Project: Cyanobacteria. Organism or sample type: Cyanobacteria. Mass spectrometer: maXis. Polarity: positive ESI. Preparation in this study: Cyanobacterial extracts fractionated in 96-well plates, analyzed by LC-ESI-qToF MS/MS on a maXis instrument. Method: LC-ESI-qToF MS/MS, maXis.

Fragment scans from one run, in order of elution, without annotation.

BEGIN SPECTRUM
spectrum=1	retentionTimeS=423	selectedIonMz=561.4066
131.0694 [48]
220.9379 [38]
226.9503 [37]
235.1290 [34]
241.0891 [34]
262.2260 [33]
275.0829 [33]
279.8228 [40]
288.9201 [38]
331.1713 [68]
366.7959 [33]
425.2268 [39]
426.8493 [37]
433.2954 [39]
439.3309 [42]
489.2279 [48]
502.9010 [33]
524.3174 [32]
539.3098 [39]
539.6292 [46]
543.3935 [39]
552.8137 [41]
554.8602 [32]
559.2821 [40]
561.4005 [100]
END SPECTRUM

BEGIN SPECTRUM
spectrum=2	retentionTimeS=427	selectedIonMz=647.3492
133.0876 [58]
158.9607 [41]
172.1197 [53]
177.0603 [51]
226.9494 [47]
252.1435 [63]
304.9910 [49]
334.2452 [47]
341.3516 [49]
389.1745 [59]
446.8828 [46]
514.8273 [47]
527.3877 [79]
532.8446 [57]
538.1357 [100]
540.4140 [49]
567.4462 [41]
577.8076 [57]
589.5575 [46]
612.2446 [62]
614.3737 [53]
627.4545 [51]
630.6538 [64]
643.3442 [75]
644.3611 [61]
645.4571 [33]
END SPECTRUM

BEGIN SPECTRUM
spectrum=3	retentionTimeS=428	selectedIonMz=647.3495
133.0882 [59]
150.0237 [49]
188.1051 [46]
205.1080 [43]
255.2348 [48]
264.9264 [65]
270.9885 [65]
319.0007 [54]
319.2709 [58]
345.1969 [45]
348.0682 [45]
358.2323 [51]
363.2820 [46]
371.2069 [45]
372.2346 [49]
384.2513 [49]
415.1383 [48]
459.1953 [63]
496.8535 [48]
506.8437 [65]
512.2656 [46]
519.2978 [49]
527.3946 [100]
527.5016 [52]
528.3959 [45]
565.9957 [48]
577.2861 [67]
600.3522 [46]
626.8760 [57]
627.3445 [51]
629.4846 [51]
641.7461 [51]
643.3658 [47]
644.3436 [87]
644.5268 [45]
644.8667 [52]
END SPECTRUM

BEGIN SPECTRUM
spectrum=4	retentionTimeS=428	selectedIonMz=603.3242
133.0862 [39]
194.9347 [44]
205.1365 [43]
237.0732 [44]
272.1395 [43]
298.9909 [65]
302.1442 [39]
304.3100 [46]
329.2901 [46]
353.1918 [46]
362.2549 [40]
367.2755 [84]
370.8768 [43]
403.2315 [49]
467.9099 [43]
471.1396 [47]
476.9671 [43]
483.3621 [99]
484.3713 [30]
499.9455 [40]
516.1147 [46]
523.3620 [62]
523.4141 [71]
533.2670 [47]
533.7726 [38]
540.3026 [39]
597.1092 [41]
599.3189 [82]
599.8287 [100]
600.4399 [37]
601.4302 [47]
END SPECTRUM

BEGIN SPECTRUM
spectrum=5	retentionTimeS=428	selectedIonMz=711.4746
54.9618 [36]
158.9647 [28]
166.0852 [54]
226.9542 [32]
274.1852 [43]
283.2313 [36]
320.2601 [41]
375.9334 [36]
440.8705 [38]
446.8826 [45]
467.3720 [43]
495.2712 [49]
577.3386 [41]
591.2786 [39]
611.4567 [43]
633.4472 [100]
633.5151 [47]
635.4702 [44]
638.2824 [38]
646.4379 [38]
647.3397 [71]
658.6838 [42]
662.8068 [38]
666.3157 [39]
677.0223 [41]
679.4426 [36]
707.3409 [30]
707.5007 [52]
709.3135 [36]
709.3881 [71]
709.4606 [33]
709.8877 [51]
END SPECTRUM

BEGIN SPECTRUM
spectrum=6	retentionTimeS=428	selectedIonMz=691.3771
220.9433 [52]
226.9528 [64]
259.0865 [52]
265.0981 [49]
304.8831 [49]
305.1750 [56]
370.1528 [48]
407.3217 [48]
409.1518 [40]
419.1988 [42]
424.9018 [46]
430.9200 [51]
438.1670 [49]
452.8211 [43]
462.8742 [46]
486.8529 [56]
553.2618 [46]
556.1113 [50]
570.2788 [56]
571.4122 [37]
620.3462 [54]
636.4085 [55]
652.4180 [39]
656.7547 [45]
671.1066 [43]
675.3716 [44]
685.0197 [43]
687.3603 [51]
687.8886 [75]
688.3724 [48]
688.8762 [100]
689.4877 [30]
END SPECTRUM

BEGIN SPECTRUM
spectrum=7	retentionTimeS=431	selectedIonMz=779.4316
140.0743 [5]
200.9538 [4]
226.9515 [8]
302.0960 [4]
318.2017 [4]
371.1645 [5]
373.3107 [4]
374.1070 [5]
384.2282 [4]
440.8749 [5]
445.1304 [4]
472.7438 [5]
503.8602 [4]
543.8706 [5]
590.8097 [4]
598.8420 [4]
599.4704 [4]
603.3013 [4]
603.3599 [4]
606.5806 [4]
621.8444 [6]
646.4484 [5]
666.3983 [4]
678.4828 [4]
699.4568 [4]
699.5248 [9]
700.5607 [4]
719.7734 [5]
722.3330 [5]
748.2169 [4]
760.0042 [4]
766.6844 [4]
775.4372 [4]
777.4612 [4]
777.5395 [6]
779.4208 [100]
END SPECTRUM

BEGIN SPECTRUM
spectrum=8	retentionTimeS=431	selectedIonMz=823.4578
144.1092 [7]
176.9332 [5]
226.9500 [10]
285.2915 [5]
345.2415 [5]
349.1757 [6]
350.1283 [6]
350.8846 [8]
362.9258 [5]
385.8800 [5]
418.8843 [8]
425.2139 [6]
426.2116 [6]
434.8993 [5]
476.8501 [6]
515.2519 [6]
526.5655 [5]
559.2945 [6]
560.2961 [5]
603.3306 [5]
607.1002 [6]
611.7426 [6]
623.8607 [6]
647.3342 [6]
691.3765 [10]
703.4869 [5]
705.7637 [6]
710.8002 [7]
718.4233 [6]
721.4936 [6]
723.5084 [6]
743.5701 [7]
745.5792 [5]
771.7289 [6]
783.3985 [5]
823.4460 [100]
END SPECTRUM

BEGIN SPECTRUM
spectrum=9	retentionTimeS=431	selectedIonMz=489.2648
133.0878 [46]
135.0517 [39]
220.9332 [34]
226.9469 [28]
253.1378 [31]
263.0512 [30]
283.9621 [29]
288.9161 [38]
347.0631 [28]
351.7089 [38]
356.9155 [33]
371.2910 [42]
385.6572 [35]
400.0333 [51]
401.1685 [31]
419.2367 [43]
421.2305 [30]
424.1845 [35]
426.1705 [35]
438.2831 [100]
438.7884 [37]
439.2886 [39]
442.2015 [22]
443.9850 [44]
447.0386 [29]
454.0800 [40]
460.1898 [29]
478.7553 [37]
479.2693 [32]
486.7523 [80]
486.9718 [31]
487.2636 [35]
487.3487 [64]
END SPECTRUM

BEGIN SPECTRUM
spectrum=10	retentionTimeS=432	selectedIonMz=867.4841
220.9346 [9]
226.9518 [19]
244.9199 [5]
336.9320 [7]
392.9958 [5]
458.9441 [6]
559.2825 [5]
592.5281 [6]
603.3184 [4]
627.4147 [7]
676.0238 [5]
690.9654 [6]
735.3982 [4]
736.3937 [5]
765.5334 [4]
767.5424 [9]
768.5685 [4]
776.4017 [8]
779.4155 [10]
787.5982 [7]
795.5653 [5]
798.3967 [8]
804.7350 [6]
810.2259 [7]
859.8004 [6]
864.4970 [6]
867.4712 [100]
END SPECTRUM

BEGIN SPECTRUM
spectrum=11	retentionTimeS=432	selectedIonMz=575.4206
130.0346 [5]
133.0794 [6]
176.0212 [5]
199.0966 [5]
220.9316 [5]
256.8908 [5]
319.2640 [6]
366.8678 [5]
373.1531 [5]
411.0899 [5]
479.3913 [6]
480.3983 [5]
486.8577 [6]
491.7526 [5]
493.3072 [5]
501.3841 [8]
511.2035 [6]
511.2734 [6]
526.3423 [11]
526.8457 [11]
534.8217 [5]
557.4030 [7]
573.3008 [5]
573.3962 [5]
575.4122 [100]
END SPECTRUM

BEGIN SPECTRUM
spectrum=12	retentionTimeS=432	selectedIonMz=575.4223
158.9644 [62]
172.0518 [58]
220.9350 [53]
243.1168 [53]
270.1636 [56]
294.9240 [52]
308.2175 [56]
330.2370 [67]
339.7173 [53]
340.0475 [54]
388.9977 [66]
394.8401 [61]
415.8889 [70]
418.9422 [52]
423.2627 [56]
424.2253 [94]
471.7879 [56]
479.8269 [52]
496.4225 [94]
511.2753 [71]
514.1185 [52]
522.6091 [72]
523.8517 [53]
524.3620 [52]
526.3478 [100]
526.6703 [71]
526.8346 [68]
527.3312 [52]
527.3784 [70]
540.2519 [54]
541.2581 [66]
541.2978 [76]
542.2659 [57]
558.5497 [53]
573.2931 [62]
573.7858 [71]
END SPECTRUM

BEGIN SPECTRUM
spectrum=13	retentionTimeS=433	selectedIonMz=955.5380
158.9653 [67]
226.9469 [100]
268.9613 [53]
288.9162 [53]
349.1867 [57]
417.6805 [90]
459.7926 [50]
497.6657 [51]
559.2859 [47]
603.3203 [84]
604.3203 [70]
648.3621 [50]
691.4062 [37]
717.1808 [59]
803.0590 [57]
823.4448 [44]
854.5900 [36]
882.5834 [57]
906.4255 [51]
951.5423 [57]
953.4216 [53]
END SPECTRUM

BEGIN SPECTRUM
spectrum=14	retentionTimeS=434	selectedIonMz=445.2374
149.1404 [16]
188.1053 [23]
189.0426 [35]
243.9492 [19]
250.0446 [17]
259.1285 [18]
283.0876 [21]
307.6660 [23]
338.8745 [18]
339.2006 [27]
374.9583 [21]
383.1603 [19]
394.2622 [35]
394.7666 [100]
395.2722 [22]
395.3111 [22]
397.2007 [20]
401.2244 [27]
405.2644 [20]
411.2757 [29]
424.1724 [18]
439.6767 [20]
442.1843 [20]
442.2235 [38]
442.7263 [42]
443.3321 [38]
END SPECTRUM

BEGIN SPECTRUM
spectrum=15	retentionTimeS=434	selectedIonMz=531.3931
142.9363 [29]
190.0371 [23]
227.1959 [35]
227.8773 [22]
291.1566 [31]
308.2248 [37]
309.2003 [29]
317.8328 [31]
330.8994 [27]
352.0450 [32]
395.2162 [24]
408.6888 [29]
418.8882 [35]
423.2404 [20]
425.7230 [22]
445.2314 [22]
447.1481 [25]
464.7647 [27]
467.2375 [28]
481.2450 [29]
482.2409 [26]
482.3169 [100]
482.8164 [74]
493.0068 [25]
497.1867 [24]
503.7219 [28]
520.0196 [22]
527.8222 [25]
529.4556 [27]
END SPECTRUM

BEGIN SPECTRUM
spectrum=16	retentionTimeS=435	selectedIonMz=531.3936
166.0854 [3]
188.1053 [3]
291.8668 [3]
315.1812 [3]
385.8060 [3]
398.9040 [6]
399.1982 [3]
403.2880 [3]
404.2477 [3]
421.2308 [3]
437.9302 [3]
441.2054 [2]
447.1062 [3]
467.2344 [3]
467.7426 [4]
469.2933 [3]
482.3115 [10]
482.8200 [16]
483.3054 [3]
488.3125 [4]
490.2272 [3]
490.3020 [3]
490.8134 [4]
497.2313 [3]
497.7457 [3]
505.5370 [3]
520.3057 [4]
528.8515 [3]
529.2635 [3]
529.3166 [4]
529.4070 [3]
531.3867 [100]
END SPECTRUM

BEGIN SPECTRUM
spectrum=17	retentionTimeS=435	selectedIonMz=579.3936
199.0883 [7]
216.9215 [6]
220.9436 [5]
261.2599 [5]
278.2104 [5]
287.1468 [8]
319.3531 [6]
343.1337 [6]
356.2581 [6]
388.3038 [6]
415.2849 [5]
425.2141 [10]
432.8975 [5]
464.1387 [6]
475.1895 [4]
480.3913 [4]
501.3733 [49]
502.4032 [12]
511.7709 [6]
534.2746 [6]
544.7856 [6]
553.9695 [8]
573.1631 [5]
576.4148 [17]
577.3062 [18]
577.4113 [8]
577.8100 [25]
579.3857 [100]
END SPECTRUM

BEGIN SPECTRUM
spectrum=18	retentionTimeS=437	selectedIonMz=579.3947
135.0540 [12]
174.9430 [12]
184.1011 [10]
226.9547 [12]
227.1299 [14]
256.9451 [11]
294.2137 [9]
363.9274 [10]
398.2602 [9]
423.2302 [9]
437.2307 [11]
441.8491 [9]
441.8826 [15]
445.7236 [13]
453.1942 [9]
465.2452 [15]
465.8377 [9]
480.4009 [10]
501.3758 [100]
501.4421 [12]
502.3805 [20]
511.2781 [21]
511.7741 [17]
525.2740 [9]
528.8284 [9]
538.0943 [10]
541.2703 [11]
542.2568 [10]
551.2840 [9]
575.4147 [34]
576.4111 [29]
576.9948 [11]
577.3018 [96]
577.4135 [13]
577.5757 [9]
577.8067 [52]
END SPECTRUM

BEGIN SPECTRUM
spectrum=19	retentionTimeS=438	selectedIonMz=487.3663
133.0864 [4]
163.0374 [5]
188.0999 [5]
247.8280 [4]
288.9193 [5]
294.9277 [5]
299.1841 [4]
329.1859 [5]
340.2167 [4]
353.9220 [5]
359.2166 [6]
365.1469 [4]
368.1270 [4]
375.1550 [4]
406.1705 [5]
407.8285 [4]
423.2122 [5]
425.1691 [7]
429.2657 [5]
438.2857 [29]
438.7872 [16]
439.2791 [5]
440.3030 [4]
440.7959 [4]
444.8747 [5]
445.2231 [5]
447.8513 [5]
454.2000 [7]
465.4691 [5]
484.4460 [4]
484.8710 [5]
485.2172 [5]
487.3607 [100]
END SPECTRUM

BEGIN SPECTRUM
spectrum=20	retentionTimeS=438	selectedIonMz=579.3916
139.0729 [5]
155.0648 [7]
254.2855 [8]
288.9300 [6]
328.9224 [5]
367.2493 [5]
394.2595 [6]
419.1953 [5]
421.4059 [4]
425.2224 [6]
465.2498 [5]
479.3921 [6]
497.2757 [6]
501.3761 [31]
502.3846 [10]
511.2047 [6]
511.2653 [6]
511.7721 [8]
514.7239 [6]
537.1718 [6]
576.4017 [12]
576.4188 [6]
577.3121 [22]
577.4177 [13]
577.8078 [12]
579.3846 [100]
END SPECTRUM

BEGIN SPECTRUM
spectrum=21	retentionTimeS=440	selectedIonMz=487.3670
81.9278 [5]
152.0711 [4]
158.9659 [9]
214.9099 [4]
216.9217 [4]
220.9349 [6]
227.1242 [5]
270.9825 [5]
347.1674 [6]
351.1983 [6]
352.1424 [6]
352.9009 [6]
365.9046 [5]
383.1479 [4]
408.8502 [5]
423.2347 [5]
430.1529 [6]
432.4838 [5]
434.8792 [4]
435.8092 [7]
438.2911 [29]
438.3762 [5]
438.7869 [11]
439.2892 [11]
439.8148 [7]
445.2234 [5]
454.1823 [6]
457.0963 [5]
485.1123 [11]
485.2884 [6]
487.3618 [100]
END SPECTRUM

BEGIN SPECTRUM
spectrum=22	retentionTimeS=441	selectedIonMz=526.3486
189.0317 [73]
190.9270 [64]
209.1205 [62]
221.1379 [100]
234.9976 [50]
265.1567 [48]
267.1664 [61]
276.1488 [49]
299.0533 [55]
335.1957 [48]
336.6839 [50]
362.7328 [65]
374.4538 [62]
393.2368 [49]
399.2141 [49]
417.2419 [57]
418.8857 [62]
454.8609 [59]
457.8622 [45]
465.8466 [52]
479.8405 [56]
480.8785 [49]
483.8943 [54]
489.2645 [82]
489.7559 [45]
502.2136 [54]
507.0191 [48]
511.0374 [50]
515.3427 [58]
523.2422 [48]
523.3359 [51]
523.8630 [64]
524.3524 [57]
END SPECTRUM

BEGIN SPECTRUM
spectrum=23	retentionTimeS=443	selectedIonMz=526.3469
134.0937 [5]
155.0969 [5]
166.0904 [5]
177.1159 [4]
178.1158 [4]
199.1106 [6]
249.1422 [4]
264.1918 [5]
264.9618 [5]
286.2806 [5]
290.1522 [5]
296.2207 [4]
324.9892 [4]
392.3057 [4]
424.9062 [5]
451.4335 [4]
460.8602 [5]
467.8456 [4]
469.6552 [6]
469.7889 [5]
489.2527 [8]
489.7606 [4]
490.2552 [9]
490.2974 [6]
491.2981 [5]
515.3445 [4]
515.8507 [8]
516.3547 [8]
523.3175 [4]
523.8241 [5]
523.8611 [7]
524.3591 [9]
526.3392 [100]
END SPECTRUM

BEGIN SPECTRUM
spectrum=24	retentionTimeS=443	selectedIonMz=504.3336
80.0349 [100]
105.0313 [62]
111.1170 [56]
166.0853 [70]
199.1228 [55]
218.0953 [61]
232.9276 [52]
265.1627 [57]
273.0761 [56]
341.3369 [62]
342.1757 [58]
382.7551 [48]
395.2199 [56]
415.9053 [57]
441.2762 [48]
458.2366 [51]
461.3003 [52]
464.1941 [51]
467.2440 [68]
468.2977 [71]
472.3296 [62]
481.2099 [51]
493.3242 [61]
500.1283 [58]
501.8414 [92]
502.3470 [58]
END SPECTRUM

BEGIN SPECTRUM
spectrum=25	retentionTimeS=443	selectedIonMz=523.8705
133.0013 [76]
133.0844 [67]
149.0577 [100]
202.1662 [76]
227.8893 [81]
268.2700 [83]
298.1693 [96]
326.8682 [78]
365.2268 [91]
414.2714 [68]
477.1326 [67]
482.3006 [96]
489.2574 [96]
489.7643 [91]
490.2621 [78]
490.2974 [83]
497.2220 [81]
503.9406 [72]
515.3467 [65]
520.5732 [70]
521.1500 [65]
END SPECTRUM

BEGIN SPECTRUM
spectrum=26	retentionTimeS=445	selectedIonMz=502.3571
144.0758 [34]
188.1053 [47]
209.0859 [30]
221.1359 [50]
232.0054 [36]
268.1430 [27]
298.1797 [40]
320.2463 [41]
333.1819 [25]
353.2259 [41]
362.9373 [31]
391.1794 [58]
391.3211 [31]
395.2216 [66]
418.1690 [29]
462.1130 [34]
464.1943 [34]
467.2420 [32]
468.2419 [39]
471.3345 [30]
493.3404 [67]
493.8349 [100]
494.3336 [33]
500.2932 [41]
502.3562 [31]
END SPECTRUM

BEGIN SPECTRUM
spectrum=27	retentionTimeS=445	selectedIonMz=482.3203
133.0844 [59]
177.1195 [57]
194.9321 [56]
221.1392 [100]
232.1266 [80]
239.0877 [61]
243.1542 [68]
244.1637 [68]
254.1426 [46]
264.8910 [61]
288.9299 [55]
297.7469 [74]
320.9018 [60]
331.9863 [51]
353.7122 [56]
366.1479 [56]
368.1993 [46]
372.1723 [96]
372.7535 [55]
373.2086 [94]
374.2111 [49]
384.2307 [55]
385.2627 [71]
445.2313 [67]
445.2775 [48]
445.7375 [54]
446.2312 [68]
454.9329 [52]
456.1773 [54]
459.2171 [51]
471.3217 [67]
471.8255 [51]
479.1126 [49]
479.3174 [55]
479.7967 [61]
480.2340 [54]
END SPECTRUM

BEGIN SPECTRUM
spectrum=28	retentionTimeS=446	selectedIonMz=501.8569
189.1055 [62]
226.9483 [100]
235.1257 [56]
285.1578 [47]
288.9232 [45]
290.0337 [56]
313.2727 [48]
314.8596 [55]
362.9319 [38]
368.2566 [45]
371.1602 [42]
395.2359 [48]
397.2839 [47]
407.3704 [66]
425.7764 [66]
443.2726 [45]
445.3783 [47]
459.3322 [55]
460.2966 [70]
460.7906 [52]
463.1854 [51]
467.2348 [53]
491.2278 [47]
493.3216 [45]
494.3996 [49]
494.8201 [65]
499.7814 [49]
500.2887 [70]
501.8578 [55]
END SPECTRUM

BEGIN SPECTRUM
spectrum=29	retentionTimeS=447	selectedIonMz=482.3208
118.0954 [1]
133.0833 [1]
166.0890 [1]
175.0959 [1]
177.1092 [2]
219.1047 [1]
254.1396 [1]
255.2829 [1]
265.1730 [1]
285.2756 [2]
287.9736 [1]
299.1703 [1]
333.1841 [1]
373.2101 [2]
403.3360 [1]
416.2585 [1]
438.2969 [2]
445.7398 [1]
465.5246 [1]
471.3207 [3]
471.8262 [1]
474.3161 [1]
479.2981 [2]
479.8149 [2]
480.2926 [1]
480.5165 [1]
482.3137 [100]
END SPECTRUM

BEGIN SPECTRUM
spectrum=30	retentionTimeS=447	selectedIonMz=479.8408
117.0898 [46]
133.0887 [30]
166.0906 [49]
210.1160 [37]
232.1237 [39]
254.1396 [46]
285.2918 [43]
308.7282 [30]
324.8998 [37]
329.6916 [36]
351.2056 [33]
372.1969 [34]
373.2183 [100]
374.7278 [45]
382.2690 [40]
383.1605 [41]
401.2286 [33]
408.7092 [34]
414.8958 [37]
422.7721 [32]
430.8753 [31]
436.8815 [41]
445.2305 [47]
445.7356 [37]
459.1364 [42]
461.2580 [37]
464.7049 [50]
468.8538 [38]
471.3164 [40]
471.8180 [38]
472.3333 [34]
474.4115 [49]
476.3813 [37]
477.2548 [36]
478.3118 [32]
479.8383 [33]
END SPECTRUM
